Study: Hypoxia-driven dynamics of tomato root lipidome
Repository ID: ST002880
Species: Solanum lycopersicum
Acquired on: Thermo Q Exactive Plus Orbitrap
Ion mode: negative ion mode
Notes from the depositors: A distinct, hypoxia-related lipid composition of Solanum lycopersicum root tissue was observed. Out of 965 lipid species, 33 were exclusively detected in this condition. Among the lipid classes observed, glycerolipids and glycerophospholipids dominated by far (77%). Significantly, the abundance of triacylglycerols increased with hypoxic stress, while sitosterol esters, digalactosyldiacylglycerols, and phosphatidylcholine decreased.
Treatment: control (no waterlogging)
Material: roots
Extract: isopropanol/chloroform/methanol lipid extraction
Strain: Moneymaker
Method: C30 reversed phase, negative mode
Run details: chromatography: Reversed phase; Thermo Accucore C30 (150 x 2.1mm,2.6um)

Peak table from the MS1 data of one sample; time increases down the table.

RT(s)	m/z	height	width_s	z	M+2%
9	335.9120	3.1e5	44	-	-
9	408.9406	7.7e4	21	1	-
10	100.9244	4.5e5	11	-	-
10	101.9399	3.8e5	14	-	-
10	380.9095	1.9e5	19	-	-
10	144.9281	1.2e5	40	-	-
11	144.8668	8.9e4	10	-	-
13	131.9143	4.0e5	13	-	-
14	115.8798	8.8e4	14	-	-
17	117.9176	4.1e5	8	-	-
17	144.9172	1.2e5	7	-	-
17	115.9149	1.0e5	8	-	-
18	144.9789	9.6e4	9	-	-
19	115.9598	9.3e4	9	-	-
19	115.9152	1.0e5	19	-	-
19	115.9157	7.8e4	4	-	-
20	100.9244	4.2e5	2	-	-
21	160.9172	1.9e5	17	-	-
21	144.9165	9.6e4	8	-	-
22	100.9244	3.5e5	6	-	-
26	144.8668	7.0e4	4	-	-
26	115.8796	6.6e4	4	-	-
28	115.9601	7.9e4	7	-	-
30	144.9164	1.0e5	19	-	-
30	115.9157	8.1e4	6	-	-
31	100.9244	2.9e5	2	-	-
31	131.9143	3.1e5	5	-	-
32	117.9349	3.8e5	17	-	-
33	115.9591	8.1e4	4	-	-
37	115.9150	8.8e4	14	-	-
38	144.9172	9.3e4	7	-	-
39	117.9176	3.8e5	5	-	-
39	131.9143	3.0e5	8	-	-
39	115.9153	8.2e4	7	-	-
40	115.9602	6.9e4	6	1	-
41	144.9789	6.8e4	2	-	-
41	100.9244	2.7e5	2	-	-
42	115.9152	9.1e4	9	-	-
43	144.9797	6.2e4	3	-	-
44	144.8661	8.1e4	8	-	-
46	101.9399	1.8e5	7	-	-
46	115.9589	8.7e4	3	-	-
48	146.9221	1.4e5	4	-	-
48	147.9199	1.2e5	9	-	-
50	163.8962	5.8e5	4	-	-
50	137.8905	5.4e5	4	-	-
50	131.9143	4.5e5	14	-	-
50	144.9166	1.3e5	10	-	-
51	101.9322	5.5e5	23	-	-
51	117.9176	5.3e5	27	-	-
51	134.9204	2.5e5	10	-	-
51	163.8392	1.5e5	14	-	-
51	261.9140	1.5e5	15	-	-
51	183.8969	1.5e5	12	-	-
51	115.9149	1.2e5	15	-	-
53	160.9145	5.3e5	8	-	-
53	322.8929	5.1e5	6	-	-
53	296.8901	5.1e5	6	-	-
53	129.0543	5.0e5	14	-	-
53	332.9919	5.0e5	14	-	-
53	157.0495	4.3e5	13	-	-
53	312.8643	4.0e5	6	-	-
53	242.0244	3.8e5	9	-	-
53	361.0695	3.5e5	6	-	-
53	298.8873	3.4e5	6	-	-
53	162.9113	3.4e5	6	-	-
53	301.0714	3.2e5	11	-	-
53	119.9455	3.1e5	8	-	-
53	111.0073	2.9e5	13	-	-
53	314.8614	2.9e5	6	-	-
53	471.1865	2.8e5	9	-	-
53	337.0777	2.4e5	6	-	-
53	308.9161	2.3e5	6	-	-
53	201.0760	2.2e5	15	-	-
53	365.1086	2.2e5	9	-	-
53	366.0928	2.2e5	6	-	-
53	324.8901	2.1e5	6	-	-
53	390.8804	2.1e5	6	-	-
53	380.8515	2.0e5	6	-	-
53	338.8666	2.0e5	8	-	-
53	401.1088	1.9e5	9	-	-
53	371.0986	1.8e5	8	-	-
53	204.0506	1.6e5	8	-	-
53	270.8793	1.6e5	8	-	-
53	127.0363	1.6e5	11	-	-
53	474.1767	1.5e5	8	-	-
53	282.1133	1.3e5	11	-	-
53	565.1924	1.2e5	11	-	-
53	328.8379	1.2e5	6	-	-
53	265.0564	1.2e5	6	-	-
53	475.2181	1.1e5	11	-	-
53	221.0296	1.1e5	8	-	-
53	213.9630	1.1e5	6	-	-
53	304.9605	1.1e5	13	-	-
53	377.1451	1.1e5	6	-	-
53	134.9263	1.1e5	8	-	-
53	198.9443	1.1e5	8	-	-
53	132.8665	9.8e4	6	-	-
53	272.8769	9.8e4	6	-	-
53	225.0610	9.4e4	8	-	-
53	260.8505	8.7e4	8	-	-
53	669.2458	8.7e4	6	-	-
53	185.0445	7.8e4	7	-	-
53	216.9332	7.5e4	8	-	-
53	417.0612	6.5e4	9	-	-
54	364.0957	5.5e5	6	-	-
54	391.0800	5.2e5	8	-	-
54	348.0537	5.1e5	6	-	-
54	355.1024	4.8e5	9	-	-
54	358.0826	4.8e5	9	-	-
54	327.1215	4.7e5	11	-	-
54	332.9217	4.4e5	8	-	-
54	358.1295	4.1e5	11	1	-
54	120.9262	4.0e5	11	-	-
54	112.9800	4.0e5	11	-	-
54	142.9973	3.9e5	11	-	-
54	250.0566	3.6e5	9	-	-
54	385.1141	3.5e5	9	-	-
54	112.9883	3.4e5	14	-	-
54	186.1127	3.3e5	11	-	-
54	186.9173	3.3e5	8	-	-
54	196.0243	3.2e5	11	-	-
54	459.1639	3.1e5	8	-	-
54	131.0336	3.0e5	13	-	-
54	256.9026	3.0e5	8	-	-
54	469.1927	2.9e5	9	-	-
54	374.9064	2.7e5	6	-	-
54	297.1108	2.6e5	8	-	-
54	421.0906	2.6e5	6	-	-
54	431.1921	2.6e5	9	-	-
54	421.1628	2.4e5	6	-	-
54	461.1584	2.4e5	6	-	-
54	431.2284	2.4e5	11	-	-
54	299.0901	2.3e5	9	-	-
54	129.9744	2.3e5	6	-	-
54	374.1243	2.3e5	9	-	-
54	152.9948	2.1e5	8	-	-
54	384.9352	2.1e5	6	-	-
54	309.1191	2.1e5	11	-	-
54	158.9673	2.1e5	14	-	-
54	400.9090	2.0e5	6	-	-
54	365.1369	1.9e5	9	-	-
54	145.0129	1.9e5	9	-	-
54	510.1532	1.6e5	6	-	-
54	378.1113	1.6e5	6	-	-
54	366.8741	1.5e5	7	-	-
54	350.0507	1.4e5	6	-	-
54	348.8956	1.3e5	8	-	-
54	623.2391	1.3e5	13	-	-
54	213.0762	1.2e5	13	-	-
54	255.0275	1.2e5	9	-	-
54	215.0322	1.2e5	6	-	-
54	257.0887	1.2e5	6	-	-
54	213.0147	1.1e5	12	-	-
54	223.0730	1.1e5	9	-	-
54	439.1170	1.0e5	6	-	-
54	198.0400	8.9e4	9	-	-
54	456.0651	8.8e4	8	-	-
54	115.0022	8.4e4	9	-	-
54	427.1818	8.3e4	6	-	-
54	266.9324	8.3e4	6	-	-
54	211.0604	8.0e4	8	-	-
54	112.9905	7.9e4	13	-	-
54	403.2335	7.5e4	11	-	-
56	113.0225	3.5e5	8	-	-
56	163.0237	3.4e5	13	-	-
56	226.9959	3.2e5	13	-	-
56	112.9808	2.8e5	13	-	-
56	112.9788	1.0e5	14	-	-
56	473.2018	9.2e4	9	-	-
56	559.1281	7.9e4	9	-	-
56	137.0343	7.9e4	13	-	-
56	406.8543	7.6e4	6	-	-
56	155.0338	7.1e4	12	-	-
57	172.0241	3.1e5	11	-	-
57	280.9082	2.1e5	9	-	-
57	212.9203	1.6e5	9	-	-
57	410.0749	1.5e5	11	-	-
57	218.0300	1.4e5	11	-	-
57	260.9161	1.3e5	15	-	-
57	200.1284	1.1e5	11	-	-
57	333.1928	1.0e5	16	-	-
57	164.0341	9.8e4	11	-	-
57	203.0554	8.9e4	14	-	-
57	319.1317	8.9e4	10	-	-
57	333.9933	8.3e4	13	-	-
57	447.1505	8.3e4	11	-	-
57	115.0386	8.0e4	24	-	-
59	159.0651	5.5e5	13	-	-
59	228.1600	5.3e5	8	-	-
59	145.0494	5.1e5	14	-	-
59	154.9175	4.6e5	6	-	-
59	227.0919	4.5e5	11	-	-
59	151.0388	4.5e5	10	-	-
59	278.0880	4.3e5	13	-	-
59	181.0496	4.3e5	11	-	-
59	217.1076	4.3e5	10	-	-
59	147.0650	3.9e5	13	-	-
59	167.0339	3.6e5	11	-	-
59	393.0494	3.3e5	14	-	-
59	249.0613	3.3e5	13	-	-
59	407.1557	2.9e5	11	-	-
59	215.0919	2.9e5	10	-	-
59	177.0184	2.9e5	8	-	-
59	203.0918	2.8e5	8	-	-
59	214.1442	2.7e5	11	-	-
59	281.0454	2.1e5	13	-	-
59	189.0760	2.0e5	11	-	-
59	239.1051	2.0e5	8	-	-
59	270.0560	1.8e5	11	-	-
59	193.0497	1.4e5	10	-	-
59	417.2130	1.4e5	10	-	-
59	232.0822	1.3e5	11	-	-
59	271.1186	1.2e5	13	-	-
59	143.0337	1.1e5	16	-	-
59	208.0067	1.1e5	10	-	-
59	183.0653	9.4e4	10	-	-
59	357.1072	9.3e4	9	-	-
59	112.0026	9.3e4	10	-	-
59	405.1391	6.9e4	11	-	-
59	401.1817	6.9e4	11	-	-
61	171.0653	5.6e5	8	-	-
61	203.1281	5.6e5	8	-	-
61	199.0968	5.5e5	10	-	-
61	239.0922	5.1e5	8	-	-
61	169.0860	5.0e5	10	-	-
61	175.0966	4.8e5	6	-	-
61	189.1123	4.7e5	8	-	-
61	269.1394	4.5e5	11	1	-
61	287.1500	4.3e5	10	-	-
61	213.1126	3.8e5	8	-	-
61	243.1234	3.2e5	8	-	-
61	149.0232	2.8e5	11	-	-
61	287.0019	2.7e5	10	-	-
61	257.1393	2.7e5	8	-	-
61	117.0543	2.6e5	10	-	-
61	197.0811	2.6e5	11	-	-
61	257.1030	2.6e5	8	-	-
61	479.2132	2.6e5	10	-	-
61	195.0654	2.3e5	8	-	-
61	154.0134	2.3e5	8	-	-
61	177.0547	2.3e5	8	-	-
61	157.0858	2.3e5	8	-	-
61	231.1234	2.3e5	6	-	-
61	225.1127	2.3e5	10	-	-
61	318.0617	2.3e5	13	-	-
61	168.0292	2.3e5	8	-	-
61	180.9205	2.2e5	6	-	-
61	327.1812	2.2e5	6	-	-
61	117.0178	2.2e5	11	-	-
61	285.1342	2.2e5	10	-	-
61	231.0869	2.2e5	13	-	-
61	161.0808	2.2e5	8	-	-
61	245.1392	2.1e5	8	-	-
61	181.0861	2.1e5	8	-	-
61	143.0701	2.1e5	10	-	-
61	238.0717	2.0e5	8	-	-
61	165.0546	2.0e5	8	-	-
61	241.0867	2.0e5	6	-	-
61	229.1077	1.8e5	10	-	-
61	179.0340	1.7e5	8	-	-
61	341.1967	1.7e5	11	-	-
61	353.1605	1.7e5	8	-	-
61	317.1605	1.6e5	13	-	-
61	207.0655	1.6e5	11	-	-
61	163.0390	1.5e5	10	-	-
61	273.1343	1.5e5	11	-	-
61	103.0385	1.4e5	17	-	-
61	497.2235	1.4e5	10	-	-
61	155.0701	1.4e5	8	-	-
61	259.1185	1.3e5	11	-	-
61	165.0295	1.3e5	6	-	-
61	209.0815	1.3e5	6	-	-
61	247.1184	1.3e5	16	-	-
61	357.1921	1.3e5	8	-	-
61	273.1707	1.3e5	14	-	-
61	241.1079	1.2e5	13	-	-
61	301.1292	1.2e5	11	-	-
61	299.1863	1.2e5	14	-	-
61	281.1392	1.2e5	8	-	-
61	159.0287	1.2e5	14	-	-
61	219.1231	1.1e5	6	-	-
61	122.0233	1.1e5	10	-	-
61	253.1079	1.1e5	11	-	-
61	237.0764	1.1e5	8	-	-
61	179.0704	1.1e5	5	-	-
61	379.1611	1.1e5	8	-	-
61	259.1549	1.0e5	11	-	-
61	279.1600	1.0e5	14	-	-
61	245.1028	1.0e5	11	-	-
61	311.1500	1.0e5	11	-	-
61	329.0864	1.0e5	13	-	-
61	267.1238	9.6e4	10	-	-
61	331.1220	9.5e4	8	-	-
61	345.1555	9.1e4	19	-	-
61	243.0870	8.9e4	13	-	-
61	569.2448	8.8e4	11	-	-
61	289.1656	8.8e4	13	-	-
61	197.1174	8.7e4	11	-	-
61	425.1815	8.7e4	8	-	-
61	355.1760	7.9e4	16	-	-
61	289.1293	7.8e4	10	-	-
61	297.1342	7.5e4	11	-	-
61	127.0751	7.3e4	13	-	-
61	369.1916	7.2e4	6	-	-
61	441.1970	6.9e4	6	-	-
61	128.0339	6.6e4	18	-	-
61	118.0284	6.3e4	6	-	-
62	255.1236	5.5e5	10	-	-
62	241.1442	5.3e5	13	1	-
62	227.1284	5.3e5	11	-	-
62	229.1440	3.7e5	11	-	-
62	325.2019	3.6e5	14	-	-
62	295.1548	3.0e5	14	-	-
62	183.1017	2.9e5	10	-	-
62	303.1448	2.5e5	10	-	-
62	297.1705	2.2e5	13	-	-
62	283.1551	2.2e5	11	-	-
62	231.1597	2.2e5	6	-	-
62	315.1813	1.8e5	13	-	-
62	185.1174	1.8e5	10	-	-
62	141.0908	1.6e5	11	-	-
62	217.1439	1.6e5	10	-	-
62	115.0750	1.5e5	11	-	-
62	285.1706	1.5e5	16	-	-
62	105.0178	1.4e5	11	-	-
62	135.0439	1.4e5	6	-	-
62	267.0873	1.3e5	10	-	-
62	311.1864	1.3e5	10	-	-
62	216.9088	1.2e5	6	-	-
62	341.1604	1.2e5	14	-	-
62	166.0499	1.1e5	11	-	-
62	346.0753	9.5e4	6	-	-
62	171.9458	8.0e4	14	-	-
62	115.9235	7.8e4	10	-	-
62	337.1657	6.3e4	6	-	-
64	483.2451	5.2e5	8	-	-
64	194.9268	4.0e5	8	-	-
64	251.0171	3.3e5	8	-	-
64	152.0341	2.4e5	11	-	-
64	271.0281	2.4e5	8	-	-
64	316.0254	2.4e5	6	-	-
64	135.0285	1.8e5	14	-	-
64	273.0438	1.6e5	10	-	-
64	337.1287	1.1e5	13	-	-
64	269.1757	1.0e5	13	-	-
65	196.8845	2.5e5	5	-	-
65	321.0070	1.6e5	6	-	-
65	199.1332	1.6e5	11	-	-
65	247.9383	7.0e4	6	-	-
67	193.0861	4.8e5	11	-	-
67	149.9356	4.0e5	14	-	-
67	243.1599	2.8e5	13	-	-
67	299.1498	2.0e5	14	-	-
67	423.1635	1.6e5	8	-	-
67	421.2080	1.5e5	6	-	-
67	239.0712	1.3e5	6	-	-
67	211.1332	1.0e5	13	-	-
67	146.9222	8.5e4	10	-	-
67	296.1501	8.2e4	10	-	-
67	409.0956	6.3e4	10	-	-
69	220.1459	5.3e5	10	-	-
69	681.2970	4.1e5	11	1	-
69	387.2863	3.4e5	6	-	-
69	392.0932	2.4e5	6	-	-
69	257.1755	2.4e5	6	-	-
69	325.1657	2.3e5	14	-	-
69	329.1522	2.3e5	13	-	-
69	571.2547	1.9e5	8	-	-
69	343.2124	1.3e5	16	-	-
69	318.1917	1.3e5	6	-	-
69	285.2069	1.1e5	16	-	-
69	435.2230	1.1e5	8	-	-
69	209.1175	9.3e4	6	-	-
69	283.1914	9.0e4	13	-	-
69	287.2225	8.4e4	8	-	-
69	225.1491	7.4e4	13	-	-
70	333.1354	5.7e5	6	-	-
70	400.0415	5.7e5	5	-	-
70	329.1606	3.4e5	10	1	-
70	414.0755	2.8e5	6	-	-
70	201.1487	2.7e5	8	-	-
70	576.3616	2.4e5	5	-	-
70	349.1089	2.3e5	5	-	-
70	413.0783	2.0e5	10	-	-
70	207.1383	1.9e5	11	-	-
70	223.1697	1.8e5	8	-	-
70	313.2384	1.8e5	6	-	-
70	271.1911	1.6e5	8	-	-
70	212.8487	1.4e5	11	-	-
70	357.2282	1.3e5	13	-	-
70	355.2125	1.3e5	10	-	-
70	213.1490	1.3e5	11	-	-
70	249.1489	1.2e5	10	-	-
70	281.1755	9.7e4	14	-	-
70	331.1494	9.1e4	10	-	-
70	457.2233	8.2e4	8	-	-
70	399.2021	8.1e4	11	-	-
70	295.1910	7.8e4	10	-	-
70	210.8479	7.1e4	11	-	-
